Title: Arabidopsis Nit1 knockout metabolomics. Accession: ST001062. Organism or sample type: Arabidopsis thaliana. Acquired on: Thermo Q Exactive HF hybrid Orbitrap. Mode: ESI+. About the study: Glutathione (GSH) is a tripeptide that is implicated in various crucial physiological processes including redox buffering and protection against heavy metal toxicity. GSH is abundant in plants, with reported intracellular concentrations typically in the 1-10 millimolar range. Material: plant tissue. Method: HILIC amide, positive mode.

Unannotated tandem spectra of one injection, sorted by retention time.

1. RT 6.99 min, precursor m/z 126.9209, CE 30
MAIN PEAKS [over 15%]	66.116,68.130

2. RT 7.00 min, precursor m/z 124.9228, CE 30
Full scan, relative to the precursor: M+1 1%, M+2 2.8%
MAIN PEAKS [over 15%]	82.065,93.007,107.059

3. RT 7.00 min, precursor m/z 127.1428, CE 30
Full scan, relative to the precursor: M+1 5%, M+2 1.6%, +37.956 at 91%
MAIN PEAKS [over 15%]	68.130,127.143
OTHER PEAKS [up to 15%]	66.116

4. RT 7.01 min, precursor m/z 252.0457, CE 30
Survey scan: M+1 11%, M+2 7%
MAIN PEAKS [over 15%]	61.888,73.051

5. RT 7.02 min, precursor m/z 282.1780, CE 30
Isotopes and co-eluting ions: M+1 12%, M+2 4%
MAIN PEAKS [over 15%]	156.042,165.099
OTHER PEAKS [up to 15%]	282.178

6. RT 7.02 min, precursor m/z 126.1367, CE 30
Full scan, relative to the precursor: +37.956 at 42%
MAIN PEAKS [over 15%]	67.123,126.137
OTHER PEAKS [up to 15%]	65.109,66.116,68.130

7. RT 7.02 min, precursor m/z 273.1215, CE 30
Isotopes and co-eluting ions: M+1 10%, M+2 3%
MAIN PEAKS [over 15%]	156.042

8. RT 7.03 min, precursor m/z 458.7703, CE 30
MAIN PEAKS [over 15%]	122.925,206.886
OTHER PEAKS [up to 15%]	290.848

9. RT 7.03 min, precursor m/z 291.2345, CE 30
MAIN PEAKS [over 15%]	122.925,165.099
OTHER PEAKS [up to 15%]	206.886

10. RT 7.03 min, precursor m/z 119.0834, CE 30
MAIN PEAKS [over 15%]	58.065,59.069,59.073,60.077

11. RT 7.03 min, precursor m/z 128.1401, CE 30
MAIN PEAKS [over 15%]	66.116,67.119,68.130,69.133

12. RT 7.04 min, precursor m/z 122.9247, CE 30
MAIN PEAKS [over 15%]	66.892,70.352,81.711,88.015

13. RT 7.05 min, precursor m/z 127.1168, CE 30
MAIN PEAKS [over 15%]	66.116,68.130

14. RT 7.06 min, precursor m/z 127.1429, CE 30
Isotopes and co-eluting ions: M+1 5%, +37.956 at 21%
MAIN PEAKS [over 15%]	68.130,127.143
OTHER PEAKS [up to 15%]	66.116

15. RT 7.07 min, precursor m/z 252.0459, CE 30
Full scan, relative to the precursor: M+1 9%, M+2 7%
MAIN PEAKS [over 15%]	69.543,77.648,95.705,101.467,135.638,164.584,220.665

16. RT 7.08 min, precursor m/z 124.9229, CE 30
MAIN PEAKS [over 15%]	82.065,107.060

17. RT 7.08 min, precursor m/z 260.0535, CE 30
MAIN PEAKS [over 15%]	260.053
OTHER PEAKS [up to 15%]	51.987,87.512,120.709,173.893

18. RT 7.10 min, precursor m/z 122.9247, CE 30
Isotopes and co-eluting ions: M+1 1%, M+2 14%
MAIN PEAKS [over 15%]	53.258,55.512,58.639,80.050,80.851,88.543

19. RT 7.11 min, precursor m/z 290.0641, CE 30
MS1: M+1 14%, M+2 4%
MAIN PEAKS [over 15%]	290.064
OTHER PEAKS [up to 15%]	83.016,98.891,128.071

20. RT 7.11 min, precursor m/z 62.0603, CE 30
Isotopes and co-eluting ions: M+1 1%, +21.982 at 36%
MAIN PEAKS [over 15%]	62.060

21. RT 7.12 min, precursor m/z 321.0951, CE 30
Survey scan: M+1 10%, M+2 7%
MAIN PEAKS [over 15%]	321.095
OTHER PEAKS [up to 15%]	80.275

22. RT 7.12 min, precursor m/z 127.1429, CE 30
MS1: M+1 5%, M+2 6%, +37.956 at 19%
MAIN PEAKS [over 15%]	68.130,127.143
OTHER PEAKS [up to 15%]	66.116

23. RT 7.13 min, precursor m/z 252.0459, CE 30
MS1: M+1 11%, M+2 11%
MAIN PEAKS [over 15%]	50.093,50.703,67.428,77.559,90.055,107.873,120.653,136.542,140.412

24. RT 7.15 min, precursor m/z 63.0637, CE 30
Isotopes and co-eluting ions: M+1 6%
MAIN PEAKS [over 15%]	63.064
OTHER PEAKS [up to 15%]	57.462,57.665

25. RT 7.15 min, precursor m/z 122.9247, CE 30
MAIN PEAKS [over 15%]	50.129,77.752,79.289,80.049

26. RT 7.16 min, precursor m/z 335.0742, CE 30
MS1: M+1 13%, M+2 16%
MAIN PEAKS [over 15%]	127.039,335.073
OTHER PEAKS [up to 15%]	69.034,81.034,108.862,109.029

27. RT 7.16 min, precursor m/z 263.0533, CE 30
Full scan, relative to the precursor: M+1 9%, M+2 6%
MAIN PEAKS [over 15%]	263.053
OTHER PEAKS [up to 15%]	62.060,69.040,94.930

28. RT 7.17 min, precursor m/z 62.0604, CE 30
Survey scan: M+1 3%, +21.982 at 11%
MAIN PEAKS [over 15%]	62.060
OTHER PEAKS [up to 15%]	50.985

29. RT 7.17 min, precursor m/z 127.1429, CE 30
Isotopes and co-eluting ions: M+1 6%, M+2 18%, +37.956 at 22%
MAIN PEAKS [over 15%]	127.143
OTHER PEAKS [up to 15%]	127.039,127.050,127.121

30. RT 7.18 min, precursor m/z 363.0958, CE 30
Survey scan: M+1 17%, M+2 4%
MAIN PEAKS [over 15%]	363.096

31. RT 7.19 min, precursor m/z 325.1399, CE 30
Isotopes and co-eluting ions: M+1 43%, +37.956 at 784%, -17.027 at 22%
MAIN PEAKS [over 15%]	146.060
OTHER PEAKS [up to 15%]	148.076

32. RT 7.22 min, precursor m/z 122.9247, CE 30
MAIN PEAKS [over 15%]	80.049,96.044,105.037

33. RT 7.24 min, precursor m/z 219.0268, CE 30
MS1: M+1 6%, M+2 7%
MAIN PEAKS [over 15%]	141.000,219.026
OTHER PEAKS [up to 15%]	95.049

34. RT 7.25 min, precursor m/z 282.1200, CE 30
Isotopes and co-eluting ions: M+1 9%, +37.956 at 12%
MAIN PEAKS [over 15%]	150.078
OTHER PEAKS [up to 15%]	282.120

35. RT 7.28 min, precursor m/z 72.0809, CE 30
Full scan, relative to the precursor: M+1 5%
MAIN PEAKS [over 15%]	72.081
OTHER PEAKS [up to 15%]	55.055

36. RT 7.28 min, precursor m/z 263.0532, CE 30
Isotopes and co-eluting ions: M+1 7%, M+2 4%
MAIN PEAKS [over 15%]	263.053
OTHER PEAKS [up to 15%]	83.085,95.085,114.038,126.092

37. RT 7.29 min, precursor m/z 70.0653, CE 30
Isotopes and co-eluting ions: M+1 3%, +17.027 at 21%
MAIN PEAKS [over 15%]	70.065
OTHER PEAKS [up to 15%]	68.050

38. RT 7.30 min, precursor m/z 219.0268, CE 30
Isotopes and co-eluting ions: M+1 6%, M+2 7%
MAIN PEAKS [over 15%]	219.026
OTHER PEAKS [up to 15%]	77.846,94.311,105.817,133.330,141.001

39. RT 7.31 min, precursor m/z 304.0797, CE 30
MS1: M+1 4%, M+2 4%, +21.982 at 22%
MAIN PEAKS [over 15%]	304.080
OTHER PEAKS [up to 15%]	76.017,141.118,153.807

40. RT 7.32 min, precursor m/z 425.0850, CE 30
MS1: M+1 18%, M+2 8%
MAIN PEAKS [over 15%]	425.085
OTHER PEAKS [up to 15%]	106.266
